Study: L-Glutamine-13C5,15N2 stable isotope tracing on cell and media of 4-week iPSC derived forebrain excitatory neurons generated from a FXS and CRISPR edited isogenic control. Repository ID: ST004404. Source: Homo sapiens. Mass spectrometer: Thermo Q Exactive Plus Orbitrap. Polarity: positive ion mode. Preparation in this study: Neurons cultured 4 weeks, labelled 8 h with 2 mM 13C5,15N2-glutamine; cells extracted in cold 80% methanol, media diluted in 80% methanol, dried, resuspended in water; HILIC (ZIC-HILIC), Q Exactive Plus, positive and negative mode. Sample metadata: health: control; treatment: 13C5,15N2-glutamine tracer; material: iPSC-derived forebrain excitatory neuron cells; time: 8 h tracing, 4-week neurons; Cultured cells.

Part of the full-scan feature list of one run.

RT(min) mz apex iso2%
5.27 116.107 1.6e5 -
5.27 687.214 1.4e5 -
5.27 137.071 1.2e5 -
5.27 130.065 1.1e5 -
5.27 228.123 9.7e4 -
5.27 146.060 9.5e4 -
5.27 164.093 9.3e4 -
5.27 213.123 9.3e4 -
5.29 262.091 7.6e5 -
5.29 235.075 7.5e5 -
5.29 263.084 4.5e5 -
5.29 283.070 3.7e5 -
5.29 100.076 3.0e5 -
5.29 144.102 2.4e5 -
5.29 370.234 2.1e5 -
5.29 128.144 1.3e5 -
5.29 154.087 9.8e4 -
5.31 92.111 6.6e5 -
5.31 302.114 5.7e5 -
5.31 459.191 4.5e5 -
5.31 327.206 4.4e5 -
5.31 194.085 3.2e5 -
5.31 132.151 2.8e5 -
5.31 210.197 2.5e5 -
5.31 139.018 2.1e5 -
5.31 193.134 1.6e5 -
5.31 141.066 1.4e5 -
5.31 160.097 1.1e5 -
5.31 536.166 1.0e5 -
5.34 739.284 5.6e5 -
5.34 86.100 4.7e5 -
5.34 501.182 4.3e5 -
5.34 533.125 2.1e5 -
5.34 551.213 2.0e5 -
5.36 124.087 5.9e5 -
5.36 342.169 2.4e5 -
5.38 168.077 3.3e5 -
5.50 192.056 3.2e5 -
5.52 312.195 6.1e5 -
5.52 81.976 5.3e5 -
5.55 79.589 4.4e5 -
5.55 70.066 3.7e5 -
5.57 237.319 5.8e5 -
5.57 195.080 4.6e5 -
5.59 237.091 6.8e5 -
5.59 240.914 5.0e5 -
5.71 286.159 4.9e5 -
5.71 756.336 4.8e5 -
5.74 164.092 4.3e5 -
5.78 151.055 4.6e5 -
5.78 106.049 2.1e5 -
5.78 97.041 1.5e5 -
5.81 139.123 6.7e5 -
5.81 124.087 5.8e5 -
5.81 87.027 5.1e5 -
5.81 144.081 4.9e5 -
5.81 118.065 4.1e5 -
5.81 132.081 3.3e5 -
5.81 500.228 1.6e5 -
5.81 516.164 1.5e5 -
5.83 159.092 4.9e5 -
5.83 276.144 3.8e5 -
5.83 753.253 2.8e5 -
5.83 196.098 2.4e5 -
5.83 228.232 1.8e5 -
5.83 241.086 1.7e5 -
5.83 531.124 1.6e5 -
5.85 605.249 4.7e5 -
5.85 190.108 2.4e5 -
5.85 592.178 2.0e5 -
5.85 491.227 1.8e5 -
5.85 517.157 1.4e5 -
5.85 284.113 1.3e5 -
5.88 98.072 7.0e5 -
5.88 572.192 2.1e5 -
5.90 627.231 4.2e5 -
5.90 759.267 3.9e5 -
5.90 334.093 2.8e5 -
5.90 710.275 2.7e5 -
5.90 298.155 2.0e5 -
5.90 223.075 1.8e5 -
5.90 614.160 1.6e5 -
5.90 280.119 1.6e5 -
5.90 328.139 1.5e5 -
5.90 200.165 1.2e5 -
5.90 178.098 1.1e5 -
5.92 327.206 4.9e5 -
5.92 280.127 4.4e5 -
5.92 172.097 2.3e5 -
5.92 720.296 2.2e5 -
5.92 121.040 1.9e5 -
5.92 280.160 1.6e5 -
5.92 306.135 1.6e5 -
5.92 151.087 1.4e5 -
5.92 295.158 1.3e5 -
5.92 548.206 1.1e5 -
5.92 100.040 9.3e4 -
5.92 90.056 9.1e4 -
5.92 162.113 8.7e4 -
5.92 368.425 8.7e4 -
